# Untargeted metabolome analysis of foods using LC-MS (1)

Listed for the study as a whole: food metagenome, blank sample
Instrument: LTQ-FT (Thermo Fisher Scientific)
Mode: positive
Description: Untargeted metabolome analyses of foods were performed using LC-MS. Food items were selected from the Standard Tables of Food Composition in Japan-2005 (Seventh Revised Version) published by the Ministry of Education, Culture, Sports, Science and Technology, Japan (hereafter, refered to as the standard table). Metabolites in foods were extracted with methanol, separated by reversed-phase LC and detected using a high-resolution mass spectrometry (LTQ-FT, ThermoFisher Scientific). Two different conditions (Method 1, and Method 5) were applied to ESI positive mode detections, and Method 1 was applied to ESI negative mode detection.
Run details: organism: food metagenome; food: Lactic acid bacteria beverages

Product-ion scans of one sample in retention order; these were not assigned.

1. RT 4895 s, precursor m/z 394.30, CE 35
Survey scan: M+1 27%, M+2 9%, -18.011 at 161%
377.282, int 7
376.206, int 100
366.693, int 6
363.238, int 10
359.251, int 18
353.338, int 7
349.063, int 15
341.362, int 49
336.369, int 8
306.199, int 10
293.719, int 4
277.193, int 2
270.758, int 6
267.860, int 8
264.032, int 9
249.247, int 7
219.008, int 14
212.921, int 5
211.037, int 9
202.965, int 8
189.076, int 7
124.911, int 10

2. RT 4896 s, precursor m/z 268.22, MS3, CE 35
252.220, int 7
212.107, int 100
183.994, int 2

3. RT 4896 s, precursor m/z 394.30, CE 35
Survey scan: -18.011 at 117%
385.445, int 53
377.354, int 16
376.320, int 100
363.120, int 46
354.195, int 13
348.292, int 15
344.952, int 17
341.375, int 75
335.675, int 20
327.311, int 17
323.391, int 28
319.272, int 31
313.245, int 9
304.229, int 8
293.342, int 8
286.021, int 11
284.808, int 16
275.144, int 16
267.325, int 7
236.993, int 16
224.056, int 14
204.066, int 13
196.101, int 8
181.125, int 11
177.068, int 20
169.089, int 7
167.070, int 22
162.947, int 7

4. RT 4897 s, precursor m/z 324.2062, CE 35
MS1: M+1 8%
306.285, int 1
268.163, int 100
212.000, int 3

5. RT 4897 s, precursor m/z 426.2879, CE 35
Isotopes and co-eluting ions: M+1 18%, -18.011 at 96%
417.178, int 2
408.280, int 100
391.418, int 11
390.462, int 5
384.195, int 4
383.262, int 4
372.328, int 15
368.086, int 5
359.373, int 6
357.250, int 12
356.413, int 3
351.179, int 5
345.224, int 8
343.178, int 3
331.323, int 7
328.685, int 5
327.255, int 12
319.162, int 9
308.114, int 9
290.085, int 3
280.103, int 8
262.054, int 6
261.083, int 2
245.237, int 10
201.031, int 6
187.027, int 10
185.180, int 7
122.880, int 4

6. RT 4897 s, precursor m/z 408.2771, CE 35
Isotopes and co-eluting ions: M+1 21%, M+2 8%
391.175, int 11
390.342, int 74
377.343, int 7
372.322, int 5
367.037, int 13
364.188, int 7
359.795, int 8
359.061, int 23
355.038, int 8
348.411, int 5
341.261, int 100
323.366, int 16
319.044, int 6
313.186, int 9
309.283, int 6
297.205, int 7
271.208, int 12
267.290, int 9
265.244, int 23
263.082, int 4
255.322, int 4
253.191, int 14
243.232, int 12
215.163, int 7
213.044, int 8
211.259, int 8
207.071, int 9
173.095, int 4

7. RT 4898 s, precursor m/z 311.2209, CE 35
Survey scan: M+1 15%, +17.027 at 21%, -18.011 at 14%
293.202, int 100
290.273, int 1
283.058, int 5
275.179, int 15
270.030, int 3
269.125, int 2
266.952, int 1
265.164, int 5
257.097, int 1
253.068, int 4
251.098, int 2
247.254, int 2
237.164, int 4
235.150, int 2
220.930, int 3
215.012, int 2
213.127, int 1
185.066, int 2
165.089, int 3
135.042, int 3

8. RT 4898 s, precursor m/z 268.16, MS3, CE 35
252.155, int 7
212.136, int 100
184.201, int 2

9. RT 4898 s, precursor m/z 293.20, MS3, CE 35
275.204, int 100
265.171, int 4
257.449, int 5
251.183, int 28
249.135, int 6
235.120, int 40
233.397, int 7
229.247, int 6
223.258, int 4
215.160, int 3
211.030, int 13
208.843, int 7
203.337, int 7
197.144, int 14
195.119, int 8
182.958, int 6
179.152, int 5
177.079, int 6
174.923, int 2
164.990, int 3
163.000, int 2
153.177, int 18
149.142, int 2
145.080, int 2
139.115, int 3
137.106, int 4
108.860, int 2
95.234, int 2

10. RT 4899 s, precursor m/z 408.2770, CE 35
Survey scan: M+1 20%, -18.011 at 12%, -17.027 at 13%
390.453, int 100
387.217, int 8
373.202, int 19
371.968, int 6
367.075, int 21
362.726, int 7
359.054, int 20
355.137, int 5
345.047, int 11
343.162, int 6
341.367, int 73
332.347, int 9
318.939, int 16
317.266, int 8
315.389, int 8
313.372, int 10
301.270, int 5
299.173, int 13
297.061, int 6
290.293, int 9
289.292, int 7
236.296, int 7
227.231, int 8
209.168, int 6
200.882, int 6
159.202, int 13
157.177, int 8
137.071, int 8

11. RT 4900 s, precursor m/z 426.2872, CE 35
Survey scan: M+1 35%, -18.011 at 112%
409.413, int 10
408.445, int 100
407.394, int 32
405.165, int 24
403.907, int 10
399.393, int 7
396.135, int 4
391.064, int 9
385.103, int 20
380.667, int 16
368.186, int 10
358.821, int 6
351.255, int 2
350.129, int 3
341.052, int 9
339.296, int 20
332.046, int 20
269.977, int 5
247.309, int 11
214.155, int 9
212.978, int 6
143.008, int 10
138.849, int 10

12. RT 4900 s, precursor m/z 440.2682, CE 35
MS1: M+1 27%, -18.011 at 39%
423.396, int 27
422.188, int 100
404.695, int 12
395.187, int 13
394.247, int 5
390.888, int 23
387.003, int 10
384.277, int 5
381.716, int 5
380.427, int 9
367.366, int 12
357.079, int 5
342.117, int 10
324.278, int 6
316.216, int 7
305.185, int 8
303.278, int 6
290.269, int 6
283.769, int 9
269.291, int 9
261.232, int 9
259.308, int 17
239.195, int 15
235.102, int 8
189.197, int 6
175.058, int 9
165.115, int 9
157.141, int 7

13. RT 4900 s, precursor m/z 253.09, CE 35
253.091, int 15
238.129, int 7
236.975, int 3
235.119, int 100
234.254, int 5
225.219, int 8
216.988, int 9
211.781, int 5
198.947, int 4
197.176, int 10
192.826, int 4
191.208, int 2
188.965, int 3
186.998, int 3
179.085, int 2
176.976, int 5
168.826, int 3
167.165, int 5
154.900, int 10
152.078, int 12
151.051, int 23
135.158, int 6
130.954, int 2
129.079, int 9
113.086, int 4
97.112, int 2
94.996, int 4
92.999, int 2

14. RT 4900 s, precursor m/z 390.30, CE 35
373.163, int 3
372.265, int 2
359.258, int 9
357.223, int 1
355.191, int 6
341.346, int 100
326.090, int 1
323.123, int 2

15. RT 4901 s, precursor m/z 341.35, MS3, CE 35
323.373, int 100
299.332, int 2
245.231, int 3
227.381, int 2
225.316, int 2
213.008, int 6
194.180, int 2
189.018, int 4
161.059, int 3
149.077, int 2
135.111, int 6

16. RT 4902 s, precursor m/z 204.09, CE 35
187.029, int 3
186.145, int 70
173.910, int 3
167.993, int 100
162.949, int 1
161.933, int 3
156.090, int 22
149.845, int 11
144.984, int 7
143.992, int 90
138.010, int 19
126.958, int 10
125.975, int 58
121.927, int 3
113.995, int 60
96.976, int 6
95.896, int 10
83.910, int 5
80.885, int 2
80.091, int 1
67.939, int 2

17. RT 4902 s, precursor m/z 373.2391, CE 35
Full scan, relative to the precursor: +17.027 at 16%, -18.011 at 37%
363.950, int 4
358.256, int 14
356.346, int 3
355.318, int 100
345.161, int 2
342.708, int 8
337.345, int 17
332.063, int 3
331.155, int 3
327.315, int 7
324.022, int 4
313.090, int 3
311.678, int 6
301.029, int 4
287.117, int 3
285.132, int 2
283.151, int 6
281.152, int 5
279.347, int 29
273.222, int 2
269.264, int 2
234.926, int 3
228.088, int 2
227.244, int 2
201.050, int 2
184.944, int 2
172.969, int 3
168.847, int 5

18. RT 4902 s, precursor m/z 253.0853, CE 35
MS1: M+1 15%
238.862, int 7
238.054, int 7
235.196, int 100
231.808, int 5
225.185, int 30
217.143, int 25
212.814, int 3
210.858, int 3
208.145, int 6
207.086, int 16
206.075, int 10
194.862, int 6
194.076, int 10
192.930, int 5
192.082, int 2
179.138, int 2
167.165, int 4
165.070, int 7
150.973, int 36
146.821, int 9
141.064, int 4
139.094, int 3
130.906, int 1
121.090, int 2
96.973, int 2
94.962, int 3
78.908, int 4

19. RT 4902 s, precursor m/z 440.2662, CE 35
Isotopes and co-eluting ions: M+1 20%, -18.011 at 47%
423.385, int 40
422.176, int 100
412.171, int 31
404.396, int 54
399.155, int 42
396.199, int 21
394.207, int 22
390.938, int 12
387.185, int 20
385.265, int 39
366.372, int 12
357.145, int 8
340.369, int 99
339.397, int 22
330.114, int 13
328.036, int 19
326.147, int 18
319.234, int 24
318.083, int 17
315.307, int 13
299.118, int 13
267.977, int 47
263.088, int 16
225.277, int 10
211.216, int 19
153.128, int 11

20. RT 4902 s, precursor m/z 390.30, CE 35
380.969, int 1
375.311, int 1
373.180, int 4
372.250, int 3
359.082, int 9
357.092, int 1
355.296, int 6
341.341, int 100

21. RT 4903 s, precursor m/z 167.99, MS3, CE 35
150.064, int 100
139.865, int 2
137.974, int 40
126.885, int 16
125.945, int 72
121.914, int 2
113.441, int 2
109.898, int 52
99.871, int 3
79.944, int 4
70.818, int 3

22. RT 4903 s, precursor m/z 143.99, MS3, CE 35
126.038, int 100
80.964, int 1

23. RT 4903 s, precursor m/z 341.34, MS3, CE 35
323.310, int 100
305.229, int 2
279.102, int 1
247.122, int 5
231.292, int 2
219.046, int 1
217.172, int 6
215.234, int 4
203.151, int 4
194.982, int 1
191.091, int 2
175.038, int 2
171.018, int 2
163.198, int 1
160.590, int 2
147.004, int 2
134.994, int 4
121.120, int 3
109.109, int 2

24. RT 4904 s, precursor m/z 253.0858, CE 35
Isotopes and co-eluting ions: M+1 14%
238.058, int 5
235.067, int 100
232.252, int 3
225.035, int 21
217.086, int 37
211.249, int 11
206.997, int 11
198.964, int 3
198.187, int 2
196.963, int 8
193.121, int 9
192.114, int 3
191.176, int 3
189.085, int 7
186.823, int 4
179.026, int 4
171.109, int 7
169.156, int 4
166.920, int 3
155.138, int 10
152.956, int 4
152.079, int 8
151.069, int 58
135.067, int 7
128.970, int 4
123.030, int 4
121.077, int 5
110.968, int 3

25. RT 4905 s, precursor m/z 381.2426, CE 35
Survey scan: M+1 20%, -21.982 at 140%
363.345, int 100
323.227, int 5
317.290, int 3
296.272, int 11
295.027, int 4
291.191, int 27
290.077, int 7
243.069, int 6
225.047, int 5

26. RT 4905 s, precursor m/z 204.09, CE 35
187.199, int 2
186.045, int 46
168.041, int 77
162.815, int 2
161.935, int 4
155.962, int 13
149.990, int 5
145.001, int 8
143.914, int 100
140.054, int 1
137.910, int 20
126.967, int 5
125.926, int 46
113.951, int 49
109.974, int 2
96.963, int 5
84.895, int 1
84.044, int 3

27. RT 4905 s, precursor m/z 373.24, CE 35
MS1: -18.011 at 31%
359.243, int 2
358.116, int 14
355.764, int 1
355.133, int 100
343.304, int 6
341.979, int 3
338.309, int 4
336.373, int 8
325.165, int 1
324.126, int 3
319.135, int 2
311.042, int 6
283.806, int 5
283.007, int 22
281.034, int 4
279.124, int 19
273.319, int 1
270.910, int 2
265.100, int 10
235.230, int 2
215.012, int 5
197.246, int 11
189.003, int 2
185.205, int 3
173.117, int 4
169.163, int 5
162.871, int 6
140.978, int 1

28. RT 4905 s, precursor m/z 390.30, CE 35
375.243, int 1
373.278, int 2
359.022, int 11
355.286, int 5
341.287, int 100
323.290, int 2
299.158, int 1

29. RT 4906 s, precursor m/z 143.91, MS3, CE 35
125.983, int 100

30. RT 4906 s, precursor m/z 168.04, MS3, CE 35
149.864, int 100
137.964, int 6
125.951, int 64
122.036, int 13
110.066, int 50
108.057, int 26
98.954, int 16

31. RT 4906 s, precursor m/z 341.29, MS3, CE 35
323.335, int 100
305.230, int 2
299.349, int 3
271.285, int 3
247.602, int 3
227.258, int 1
217.241, int 5
205.308, int 2
197.124, int 3
189.167, int 1
175.116, int 1
171.202, int 4
151.265, int 4
147.067, int 1
134.927, int 1
108.545, int 1

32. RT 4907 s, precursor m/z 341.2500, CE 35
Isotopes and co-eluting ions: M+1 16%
323.277, int 100
305.298, int 1
295.167, int 2
247.231, int 5
231.086, int 2
217.083, int 2
175.152, int 2
172.996, int 1
161.191, int 2
157.053, int 1
149.041, int 2
146.984, int 1
135.070, int 1
120.992, int 2
109.147, int 1

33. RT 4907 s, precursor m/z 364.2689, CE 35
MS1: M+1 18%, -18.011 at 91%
347.138, int 71
346.251, int 100
336.012, int 3
328.843, int 21
318.206, int 13
315.182, int 32
311.037, int 3
305.220, int 62
294.176, int 3
283.239, int 14
264.995, int 26
259.301, int 12
225.225, int 22
211.044, int 6
203.071, int 12
194.978, int 3
187.148, int 6
183.078, int 6
176.093, int 5
169.035, int 11
146.925, int 7
145.024, int 15
141.021, int 10
139.133, int 4
127.080, int 7
121.063, int 5
101.051, int 12

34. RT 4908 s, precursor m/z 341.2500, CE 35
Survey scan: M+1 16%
334.173, int 2
325.290, int 100
307.316, int 7
301.191, int 3
294.218, int 3
262.048, int 1
121.049, int 2

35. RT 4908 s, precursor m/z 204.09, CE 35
187.051, int 1
186.101, int 41
173.999, int 2
167.921, int 75
162.177, int 3
156.032, int 19
150.067, int 6
144.986, int 7
143.977, int 100
137.917, int 20
126.867, int 5
125.902, int 50
113.974, int 40
96.999, int 2
95.939, int 10
83.937, int 2

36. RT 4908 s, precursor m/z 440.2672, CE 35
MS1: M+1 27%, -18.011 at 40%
423.202, int 22
422.247, int 57
405.030, int 8
394.189, int 7
387.268, int 8
384.339, int 11
381.255, int 5
366.819, int 10
357.729, int 10
353.154, int 8
346.229, int 8
342.235, int 6
340.383, int 100
339.070, int 5
337.932, int 3
335.016, int 6
300.276, int 11
295.165, int 6
294.288, int 5
284.134, int 19
277.252, int 14
267.217, int 13
261.293, int 4
245.234, int 7
203.176, int 3
183.006, int 5
171.172, int 4
147.109, int 4

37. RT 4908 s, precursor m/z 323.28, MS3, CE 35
305.293, int 100
295.272, int 15
287.283, int 9
281.313, int 9
276.759, int 10
253.222, int 27
247.221, int 64
245.287, int 27
241.324, int 10
223.307, int 12
217.400, int 12
211.164, int 16
209.296, int 12
205.087, int 21
201.171, int 23
197.125, int 30
195.133, int 24
191.075, int 9
183.071, int 12
158.932, int 12
157.151, int 14
153.008, int 12
149.060, int 28
141.045, int 14
132.999, int 17
121.004, int 10
107.015, int 14
95.143, int 11

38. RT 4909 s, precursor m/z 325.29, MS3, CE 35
323.279, int 2
307.336, int 100
289.073, int 4
283.199, int 3
281.439, int 4
279.142, int 4
255.391, int 4
253.128, int 4
249.442, int 3
247.202, int 35
225.231, int 2
224.489, int 3
210.920, int 5
199.123, int 2
197.041, int 3
194.956, int 7
191.416, int 3
185.101, int 8
170.992, int 16
169.023, int 3
159.006, int 2
157.060, int 6
151.040, int 5
149.345, int 3
145.176, int 3
137.180, int 3
121.298, int 3
95.069, int 4

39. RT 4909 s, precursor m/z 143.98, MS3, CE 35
126.010, int 100
96.930, int 2

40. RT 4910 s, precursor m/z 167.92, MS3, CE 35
150.026, int 36
139.860, int 4
125.903, int 100
122.138, int 20
109.960, int 11
109.133, int 4
107.946, int 15

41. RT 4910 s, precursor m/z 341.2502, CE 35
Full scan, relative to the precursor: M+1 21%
323.257, int 100
313.339, int 1
305.216, int 3
285.316, int 1
247.257, int 6
231.182, int 2
223.259, int 1
217.194, int 2
202.933, int 1
189.076, int 1
175.063, int 1
163.058, int 1
160.999, int 2
157.043, int 1
149.044, int 2
147.033, int 1
135.134, int 2
120.959, int 1

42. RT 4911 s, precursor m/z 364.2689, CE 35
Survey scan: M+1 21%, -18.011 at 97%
347.037, int 30
346.245, int 100
329.061, int 54
321.181, int 12
320.372, int 31
276.128, int 43
264.036, int 20
259.243, int 11
217.162, int 37
171.064, int 17
167.118, int 35
139.117, int 16
110.887, int 67

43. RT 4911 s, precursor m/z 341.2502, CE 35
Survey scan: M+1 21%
325.309, int 100
307.326, int 5
301.298, int 2
294.348, int 2
253.278, int 2
162.990, int 1

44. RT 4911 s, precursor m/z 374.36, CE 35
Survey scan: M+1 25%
357.140, int 15
356.348, int 100
343.112, int 2
342.371, int 2
339.150, int 2
338.335, int 5
333.163, int 3
329.866, int 2
328.996, int 3
325.033, int 5
323.305, int 3
311.040, int 2
310.352, int 4
294.142, int 3
245.908, int 1
243.854, int 2
243.193, int 3
226.220, int 4
225.095, int 5
222.929, int 2
177.124, int 1
174.175, int 1
172.971, int 3
168.915, int 3
122.064, int 6
121.082, int 3

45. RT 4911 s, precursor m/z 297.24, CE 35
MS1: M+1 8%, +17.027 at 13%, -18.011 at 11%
288.088, int 2
281.236, int 3
279.122, int 100
269.006, int 3
257.211, int 2
255.318, int 2
251.091, int 5
247.757, int 3
243.054, int 12
239.287, int 5
237.231, int 2
226.953, int 2
225.056, int 10
223.108, int 4
215.018, int 4
210.857, int 4
207.065, int 3
197.025, int 5
185.213, int 5
182.849, int 7
169.188, int 5
167.201, int 2
161.151, int 2
157.004, int 2
155.080, int 2
153.047, int 2
139.057, int 2
135.127, int 2

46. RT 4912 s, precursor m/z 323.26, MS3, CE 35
305.332, int 100
287.322, int 17
281.187, int 7
277.417, int 8
247.099, int 33
245.273, int 33
223.223, int 9
216.984, int 19
213.197, int 17
209.061, int 9
207.238, int 13
201.275, int 7
199.201, int 6
197.166, int 11
195.365, int 5
191.366, int 8
187.023, int 9
185.025, int 6
183.075, int 32
181.045, int 7
170.981, int 10
169.040, int 16
167.092, int 6
163.187, int 11
157.149, int 6
146.857, int 6
135.097, int 8
121.144, int 6

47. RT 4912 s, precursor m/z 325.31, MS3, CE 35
307.289, int 100
289.400, int 3
287.574, int 2
279.338, int 3
251.624, int 2
247.182, int 16
246.280, int 3
238.877, int 2
229.474, int 5
225.319, int 4
219.252, int 3
203.312, int 3
199.258, int 5
190.956, int 4
185.031, int 19
177.145, int 3
170.866, int 8
166.935, int 3
163.125, int 4
159.196, int 3
156.752, int 2
149.081, int 2
145.177, int 4
135.173, int 4
121.006, int 2
111.447, int 3
109.051, int 7
106.989, int 3

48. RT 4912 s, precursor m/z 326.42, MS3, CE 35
308.518, int 56
189.453, int 100

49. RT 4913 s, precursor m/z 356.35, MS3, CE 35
338.457, int 100
324.041, int 13
323.216, int 7
312.501, int 35
296.104, int 12
111.873, int 4

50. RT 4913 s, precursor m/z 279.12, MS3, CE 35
261.306, int 89
251.120, int 14
243.175, int 32
237.082, int 35
235.176, int 8
221.076, int 100
217.313, int 7
197.276, int 8
194.941, int 8
182.923, int 15
169.248, int 6
163.060, int 8
161.211, int 5
159.138, int 7
155.032, int 6
149.172, int 5
147.011, int 8
144.868, int 5
140.826, int 6
137.153, int 5
123.088, int 10
118.840, int 9
108.925, int 12
106.806, int 9
105.002, int 5
96.909, int 9
95.077, int 8
81.039, int 5

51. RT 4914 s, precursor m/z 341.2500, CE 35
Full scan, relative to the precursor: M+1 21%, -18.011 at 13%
323.267, int 100
305.211, int 3
299.287, int 2
283.249, int 2
267.266, int 1
247.169, int 5
241.039, int 1
231.117, int 3
217.144, int 2
161.059, int 2
146.946, int 2
135.056, int 2
121.109, int 2
